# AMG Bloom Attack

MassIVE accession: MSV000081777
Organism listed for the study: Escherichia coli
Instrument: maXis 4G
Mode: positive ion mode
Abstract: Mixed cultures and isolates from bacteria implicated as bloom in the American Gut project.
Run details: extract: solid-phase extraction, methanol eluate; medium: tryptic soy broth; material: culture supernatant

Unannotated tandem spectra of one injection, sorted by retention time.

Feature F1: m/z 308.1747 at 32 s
308.174 (1.00), 195.114 (0.53), 167.118 (0.14), 125.071 (0.11), 196.117 (0.04), 98.059 (0.04), 86.097 (0.04), 136.077 (0.02),
154.076 (0.02), 114.068 (0.02), 122.098 (0.02), 206.121 (0.02), 166.098 (0.02), 84.081 (0.01)

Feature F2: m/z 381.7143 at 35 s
136.076 (1.00), 129.102 (0.26), 215.140 (0.15), 181.099 (0.12), 91.053 (0.12), 147.045 (0.12), 119.049 (0.12), 240.137 (0.11),
239.153 (0.10), 84.044 (0.07), 137.080 (0.07), 84.080 (0.06), 292.130 (0.06), 343.240 (0.05)

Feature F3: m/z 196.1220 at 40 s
120.080 (1.00), 172.071 (0.21), 129.102 (0.19), 84.078 (0.12), 103.053 (0.10), 169.135 (0.10), 121.083 (0.09), 95.021 (0.07),
154.074 (0.07), 124.110 (0.07), 154.060 (0.07), 130.085 (0.06), 147.113 (0.06), 189.053 (0.05)

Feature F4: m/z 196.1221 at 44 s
120.080 (1.00), 172.067 (0.38), 147.114 (0.18), 84.081 (0.17), 196.123 (0.11), 103.057 (0.08), 136.104 (0.06), 121.083 (0.06),
98.058 (0.05), 129.104 (0.05), 131.091 (0.05), 139.085 (0.04), 130.070 (0.04), 146.082 (0.04)

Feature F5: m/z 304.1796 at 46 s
304.179 (1.00), 245.131 (0.46), 217.135 (0.16), 98.059 (0.10), 120.080 (0.10), 200.109 (0.09), 287.154 (0.08), 91.053 (0.06),
175.088 (0.06), 172.113 (0.05), 246.133 (0.05), 130.066 (0.03), 86.096 (0.03), 185.167 (0.02)

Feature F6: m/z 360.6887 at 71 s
116.070 (1.00), 360.684 (1.00), 110.070 (0.88), 289.157 (0.55), 129.102 (0.54), 86.094 (0.53), 84.079 (0.52), 332.091 (0.31),
156.075 (0.23), 144.079 (0.22), 85.083 (0.22), 235.124 (0.21), 305.168 (0.19), 83.059 (0.19)

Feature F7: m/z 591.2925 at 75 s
591.294 (1.00), 332.143 (0.64), 110.070 (0.44), 178.133 (0.32), 223.153 (0.27), 129.100 (0.24), 120.078 (0.15), 361.201 (0.15),
138.064 (0.15), 148.062 (0.15), 517.759 (0.15), 314.134 (0.12), 251.150 (0.12), 582.287 (0.12)

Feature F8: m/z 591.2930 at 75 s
591.295 (1.00), 110.071 (0.46), 332.145 (0.39), 223.154 (0.23), 224.158 (0.14), 178.131 (0.12), 251.155 (0.11), 129.098 (0.11),
333.153 (0.10), 235.088 (0.10), 517.761 (0.09), 361.188 (0.08), 518.261 (0.08), 84.077 (0.08)

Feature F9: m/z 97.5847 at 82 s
97.585 (1.00), 84.013 (0.25), 95.074 (0.18), 87.005 (0.14)

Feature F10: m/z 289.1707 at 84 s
142.122 (1.00), 84.080 (0.43), 136.075 (0.28), 129.102 (0.15), 120.080 (0.12), 182.080 (0.10), 143.127 (0.09), 200.138 (0.09),
123.042 (0.09), 279.058 (0.08), 281.194 (0.08), 182.133 (0.08), 155.116 (0.07), 165.053 (0.06)

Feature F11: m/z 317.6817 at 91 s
136.075 (1.00), 129.102 (0.81), 244.126 (0.54), 84.079 (0.52), 286.166 (0.33), 84.041 (0.28), 210.158 (0.28), 292.162 (0.25),
244.161 (0.25), 227.100 (0.24), 199.119 (0.23), 147.073 (0.20), 91.049 (0.19), 130.062 (0.19)

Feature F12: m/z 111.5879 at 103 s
103.076 (1.00), 97.009 (0.48), 99.950 (0.44), 80.048 (0.32), 94.061 (0.32), 95.049 (0.17)

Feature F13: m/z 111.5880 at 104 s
80.049 (1.00), 99.015 (0.64), 105.053 (0.64), 78.032 (0.39), 95.057 (0.36), 94.065 (0.34)

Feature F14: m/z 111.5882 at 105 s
82.995 (1.00), 109.077 (1.00), 82.068 (0.97), 97.028 (0.94), 103.075 (0.74), 107.054 (0.74), 80.047 (0.62), 94.064 (0.62),
81.043 (0.38)

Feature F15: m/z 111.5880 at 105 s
103.076 (1.00), 97.008 (0.92), 80.048 (0.45), 82.065 (0.38), 107.060 (0.37)

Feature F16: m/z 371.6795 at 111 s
136.074 (1.00), 329.026 (0.36), 157.104 (0.15), 129.102 (0.12), 119.048 (0.11), 239.103 (0.11), 330.031 (0.11), 76.037 (0.10),
301.033 (0.09), 320.183 (0.08), 84.079 (0.08), 195.116 (0.07), 252.140 (0.07), 110.071 (0.07)

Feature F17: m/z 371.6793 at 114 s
136.075 (1.00), 320.170 (0.26), 329.027 (0.16), 239.101 (0.12), 137.075 (0.11), 110.065 (0.09), 144.080 (0.09), 252.137 (0.09),
292.180 (0.09), 233.126 (0.08), 301.030 (0.08), 157.106 (0.07), 129.102 (0.07), 317.028 (0.07)

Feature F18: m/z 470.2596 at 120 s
244.129 (1.00), 181.133 (0.39), 245.132 (0.14), 209.127 (0.14), 147.074 (0.12), 452.251 (0.06), 227.084 (0.06), 153.138 (0.05),
199.091 (0.04), 182.134 (0.04), 229.099 (0.03), 181.099 (0.03), 210.130 (0.03), 163.122 (0.03)

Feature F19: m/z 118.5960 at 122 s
118.596 (1.00), 105.040 (0.04)

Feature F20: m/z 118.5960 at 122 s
118.596 (1.00), 97.588 (0.05), 82.954 (0.02), 94.056 (0.02)

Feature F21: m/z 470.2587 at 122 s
244.129 (1.00), 181.133 (0.31), 209.129 (0.11), 147.076 (0.10), 245.131 (0.09), 227.086 (0.07), 452.253 (0.06), 153.138 (0.05),
199.087 (0.04), 130.049 (0.04), 151.085 (0.03), 163.121 (0.03), 182.134 (0.03), 124.111 (0.02)

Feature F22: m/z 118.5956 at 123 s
118.597 (1.00), 97.584 (0.12), 85.007 (0.06), 108.079 (0.04)

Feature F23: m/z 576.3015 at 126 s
314.171 (1.00), 576.300 (0.40), 217.119 (0.35), 110.070 (0.31), 266.124 (0.30), 419.720 (0.28), 155.092 (0.22), 235.118 (0.19),
315.171 (0.15), 245.129 (0.15), 468.248 (0.14), 420.220 (0.13), 428.214 (0.12), 331.161 (0.12)

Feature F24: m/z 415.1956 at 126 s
136.074 (1.00), 227.114 (0.28), 244.142 (0.12), 91.053 (0.11), 239.102 (0.10), 407.207 (0.10), 137.077 (0.10), 119.047 (0.08),
296.149 (0.06), 273.143 (0.06), 185.095 (0.05), 110.069 (0.05), 138.064 (0.05), 76.037 (0.04)

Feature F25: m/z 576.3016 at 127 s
314.171 (1.00), 576.300 (0.47), 217.118 (0.35), 266.124 (0.32), 110.070 (0.28), 419.720 (0.26), 155.092 (0.24), 363.178 (0.17),
315.173 (0.16), 235.118 (0.16), 468.245 (0.15), 420.222 (0.12), 249.097 (0.10), 573.315 (0.09)

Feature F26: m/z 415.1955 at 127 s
136.074 (1.00), 227.113 (0.25), 239.102 (0.12), 407.203 (0.11), 244.140 (0.10), 119.046 (0.07), 137.078 (0.07), 91.052 (0.06),
354.679 (0.06), 110.070 (0.05), 76.038 (0.05), 296.149 (0.04), 185.094 (0.04), 273.144 (0.04)

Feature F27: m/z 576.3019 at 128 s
314.171 (1.00), 576.301 (0.41), 217.118 (0.37), 110.070 (0.31), 419.721 (0.29), 266.125 (0.29), 155.091 (0.23), 235.118 (0.19),
315.173 (0.15), 363.177 (0.14), 468.247 (0.14), 420.220 (0.13), 249.098 (0.09), 573.314 (0.09)

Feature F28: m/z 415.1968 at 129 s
136.074 (1.00), 227.112 (0.28), 244.140 (0.14), 239.103 (0.12), 407.205 (0.11), 137.078 (0.11), 338.845 (0.11), 91.053 (0.10),
110.070 (0.08), 119.047 (0.08), 273.144 (0.06), 282.152 (0.06), 287.143 (0.05), 354.675 (0.05)

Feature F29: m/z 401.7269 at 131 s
244.129 (1.00), 84.079 (0.42), 147.075 (0.30), 136.075 (0.27), 299.208 (0.23), 129.102 (0.20), 227.103 (0.16), 338.846 (0.14),
396.260 (0.12), 130.049 (0.12), 245.132 (0.11), 261.123 (0.09), 181.133 (0.08), 233.129 (0.08)

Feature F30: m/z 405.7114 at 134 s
136.075 (1.00), 244.129 (0.39), 129.101 (0.19), 91.053 (0.15), 147.076 (0.14), 119.048 (0.13), 147.043 (0.12), 181.097 (0.11),
84.079 (0.09), 137.078 (0.08), 391.198 (0.08), 120.080 (0.07), 130.048 (0.07), 84.043 (0.06)

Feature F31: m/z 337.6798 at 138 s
244.129 (1.00), 143.117 (0.70), 147.075 (0.23), 233.128 (0.20), 130.049 (0.17), 261.123 (0.16), 171.112 (0.15), 136.074 (0.13),
227.102 (0.11), 245.133 (0.10), 84.043 (0.07), 144.120 (0.05), 268.165 (0.05), 84.079 (0.03)

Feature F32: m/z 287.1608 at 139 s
116.069 (1.00), 214.129 (0.68), 142.096 (0.37), 186.134 (0.20), 112.085 (0.16), 120.080 (0.14), 127.086 (0.13), 169.107 (0.12),
155.081 (0.07), 197.102 (0.06), 215.131 (0.06), 157.108 (0.05), 117.072 (0.05), 113.069 (0.05)

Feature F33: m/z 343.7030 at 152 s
229.154 (1.00), 142.097 (0.42), 214.129 (0.39), 156.094 (0.19), 169.108 (0.18), 112.085 (0.16), 311.184 (0.12), 186.134 (0.12),
120.080 (0.10), 230.157 (0.10), 127.085 (0.09), 197.102 (0.09), 155.081 (0.07), 157.107 (0.07)

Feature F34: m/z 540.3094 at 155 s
215.138 (1.00), 200.138 (0.65), 228.133 (0.18), 86.095 (0.17), 155.116 (0.14), 183.147 (0.13), 417.740 (0.12), 216.143 (0.11),
141.101 (0.09), 308.198 (0.09), 183.112 (0.08), 211.145 (0.08), 201.141 (0.07), 316.187 (0.07)

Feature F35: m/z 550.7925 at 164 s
230.113 (1.00), 136.074 (0.34), 365.217 (0.20), 155.080 (0.18), 217.133 (0.18), 235.144 (0.18), 231.109 (0.14), 337.223 (0.12),
183.148 (0.11), 213.087 (0.11), 263.139 (0.10), 245.127 (0.10), 86.095 (0.07), 215.141 (0.06)

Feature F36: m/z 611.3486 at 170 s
245.113 (1.00), 287.150 (0.20), 174.065 (0.17), 197.128 (0.16), 169.132 (0.16), 583.323 (0.16), 296.197 (0.14), 86.095 (0.12),
395.266 (0.11), 246.118 (0.10), 120.079 (0.09), 259.156 (0.08), 342.181 (0.07), 217.133 (0.06)

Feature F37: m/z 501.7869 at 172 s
229.153 (1.00), 383.229 (0.59), 185.164 (0.56), 86.095 (0.54), 136.074 (0.51), 213.159 (0.41), 155.080 (0.25), 217.134 (0.21),
399.201 (0.20), 286.175 (0.19), 245.128 (0.18), 120.080 (0.14), 230.158 (0.13), 384.232 (0.12)

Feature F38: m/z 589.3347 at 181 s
326.207 (1.00), 236.139 (0.46), 229.154 (0.32), 184.074 (0.31), 151.049 (0.30), 264.133 (0.28), 219.113 (0.19), 327.209 (0.17),
163.048 (0.16), 152.034 (0.10), 245.112 (0.10), 347.135 (0.10), 319.146 (0.08), 134.023 (0.07)

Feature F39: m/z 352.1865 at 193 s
235.107 (1.00), 179.117 (0.54), 352.185 (0.31), 236.108 (0.13), 123.053 (0.10), 194.117 (0.05), 180.119 (0.05), 207.109 (0.04),
137.105 (0.04), 350.200 (0.02)

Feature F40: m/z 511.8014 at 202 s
230.114 (1.00), 254.211 (0.70), 142.086 (0.21), 429.272 (0.15), 231.115 (0.13), 245.114 (0.12), 255.215 (0.10), 401.278 (0.10),
337.221 (0.10), 213.086 (0.08), 430.275 (0.08), 365.215 (0.07), 133.058 (0.07), 86.098 (0.03)

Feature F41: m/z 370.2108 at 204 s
273.133 (1.00), 178.060 (0.68), 301.130 (0.63), 206.056 (0.50), 229.155 (0.50), 274.134 (0.13), 302.133 (0.12), 160.049 (0.11),
183.146 (0.11), 211.141 (0.10), 86.094 (0.09), 179.061 (0.07), 230.158 (0.06), 132.052 (0.05)

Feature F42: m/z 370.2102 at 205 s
273.134 (1.00), 229.154 (0.72), 301.128 (0.65), 178.060 (0.38), 206.056 (0.29), 302.131 (0.16), 86.094 (0.15), 274.138 (0.13),
183.147 (0.11), 211.142 (0.08), 188.045 (0.07), 160.049 (0.05), 259.141 (0.05), 230.158 (0.04)

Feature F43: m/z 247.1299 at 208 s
247.130 (1.00), 98.049 (0.05), 193.046 (0.05), 218.091 (0.05), 120.078 (0.05), 228.117 (0.04), 201.035 (0.04), 91.053 (0.03),
154.071 (0.03), 203.055 (0.03), 231.186 (0.03), 121.082 (0.03), 190.089 (0.03), 209.045 (0.03)

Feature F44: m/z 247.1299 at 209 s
247.130 (1.00), 208.089 (0.08), 120.079 (0.07), 201.045 (0.07), 119.084 (0.05), 127.033 (0.05), 174.122 (0.05), 244.104 (0.05),
125.073 (0.04), 175.080 (0.03), 245.110 (0.03), 177.987 (0.03), 188.071 (0.03), 192.122 (0.03)

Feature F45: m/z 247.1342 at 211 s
201.141 (1.00), 159.090 (0.69), 145.078 (0.32), 164.054 (0.23), 207.114 (0.19), 195.088 (0.16), 211.153 (0.16), 144.068 (0.15),
84.046 (0.14), 229.020 (0.14), 115.080 (0.13), 140.052 (0.13), 217.055 (0.12), 220.143 (0.12)

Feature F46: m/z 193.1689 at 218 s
193.169 (1.00), 139.018 (0.27), 122.081 (0.16), 179.051 (0.14), 151.024 (0.14), 135.057 (0.12), 161.085 (0.12), 137.094 (0.10),
82.063 (0.09), 84.957 (0.09), 100.073 (0.09), 141.069 (0.09), 83.073 (0.08), 149.110 (0.08)

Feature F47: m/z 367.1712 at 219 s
367.171 (1.00), 207.113 (0.33), 325.059 (0.18), 206.053 (0.11), 120.075 (0.10), 219.078 (0.08), 273.135 (0.07), 116.071 (0.07),
167.120 (0.07), 268.120 (0.07), 235.106 (0.06), 300.137 (0.06), 267.124 (0.06), 305.064 (0.06)

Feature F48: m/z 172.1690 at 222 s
172.172 (1.00), 160.054 (0.20), 167.051 (0.18), 129.106 (0.16), 153.135 (0.16), 159.063 (0.12), 98.974 (0.12), 154.089 (0.11),
88.076 (0.09), 121.007 (0.09), 126.088 (0.09), 148.978 (0.09), 125.983 (0.09), 97.989 (0.08)

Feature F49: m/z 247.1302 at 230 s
247.128 (1.00), 203.027 (0.19), 124.081 (0.17), 237.117 (0.15), 163.098 (0.12), 206.095 (0.12), 109.058 (0.12), 185.082 (0.10),
238.918 (0.10), 165.071 (0.09), 121.080 (0.09), 222.038 (0.08), 154.067 (0.08), 227.088 (0.08)

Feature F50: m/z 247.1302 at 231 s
247.132 (1.00), 124.086 (0.14), 169.098 (0.09), 229.208 (0.09), 148.992 (0.09), 206.988 (0.09), 230.128 (0.09), 193.053 (0.08),
188.016 (0.08), 199.061 (0.07), 207.036 (0.07), 165.162 (0.07), 193.193 (0.07), 81.074 (0.07)

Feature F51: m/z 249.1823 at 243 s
249.185 (1.00), 169.048 (0.68), 119.084 (0.38), 107.085 (0.37), 135.080 (0.29), 236.086 (0.25), 123.037 (0.22), 178.058 (0.21),
91.051 (0.19), 98.978 (0.16), 224.142 (0.16), 136.077 (0.15), 205.040 (0.15), 198.136 (0.15)

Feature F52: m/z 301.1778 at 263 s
301.176 (1.00), 136.988 (0.09), 279.097 (0.09), 154.949 (0.09), 285.105 (0.08), 295.091 (0.07), 299.224 (0.07), 259.103 (0.07),
84.080 (0.07), 256.128 (0.07), 84.029 (0.07), 258.098 (0.07), 297.107 (0.07), 109.095 (0.06)

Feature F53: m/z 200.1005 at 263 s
186.089 (1.00), 165.085 (0.89), 177.085 (0.67), 156.080 (0.14), 147.075 (0.14), 172.093 (0.09), 181.156 (0.09), 177.190 (0.09),
194.924 (0.09), 174.089 (0.08), 181.016 (0.08), 157.092 (0.08), 181.123 (0.08), 185.102 (0.08)

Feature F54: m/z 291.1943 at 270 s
249.183 (1.00), 291.195 (0.56), 233.152 (0.20), 250.190 (0.10), 203.102 (0.06), 161.094 (0.05), 201.132 (0.04), 219.132 (0.04),
175.059 (0.03), 189.129 (0.02), 159.078 (0.02), 173.081 (0.02), 217.110 (0.02), 234.154 (0.02)

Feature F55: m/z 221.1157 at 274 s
221.116 (1.00), 120.079 (0.16), 205.087 (0.13), 176.082 (0.12), 193.123 (0.12), 202.999 (0.12), 165.049 (0.12), 166.064 (0.11),
201.023 (0.11), 217.107 (0.11), 137.045 (0.10), 119.051 (0.09), 120.951 (0.09), 208.023 (0.09)

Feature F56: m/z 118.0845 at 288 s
118.084 (1.00), 76.926 (0.05), 94.944 (0.04)

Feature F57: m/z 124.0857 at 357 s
124.084 (1.00), 106.073 (0.09), 107.058 (0.08), 83.059 (0.07), 116.971 (0.04)

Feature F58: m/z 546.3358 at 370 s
431.233 (1.00), 487.297 (0.89), 375.172 (0.75), 263.046 (0.69), 319.110 (0.66), 488.302 (0.24), 509.279 (0.24), 432.240 (0.18),
320.111 (0.16), 376.179 (0.14), 264.045 (0.10), 183.083 (0.05), 453.219 (0.05), 337.122 (0.04)

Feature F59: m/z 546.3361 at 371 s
431.234 (1.00), 487.296 (0.92), 263.045 (0.77), 319.110 (0.55), 375.171 (0.48), 488.299 (0.28), 432.237 (0.26), 509.276 (0.20),
376.173 (0.16), 264.048 (0.11), 320.115 (0.11), 183.080 (0.07), 165.069 (0.05), 433.246 (0.05)

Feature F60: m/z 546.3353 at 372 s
431.234 (1.00), 487.297 (0.97), 375.172 (0.74), 263.046 (0.53), 319.107 (0.50), 488.300 (0.28), 432.238 (0.24), 509.277 (0.17),
376.175 (0.15), 320.113 (0.13), 264.057 (0.07), 165.068 (0.05), 183.076 (0.05), 489.301 (0.04)
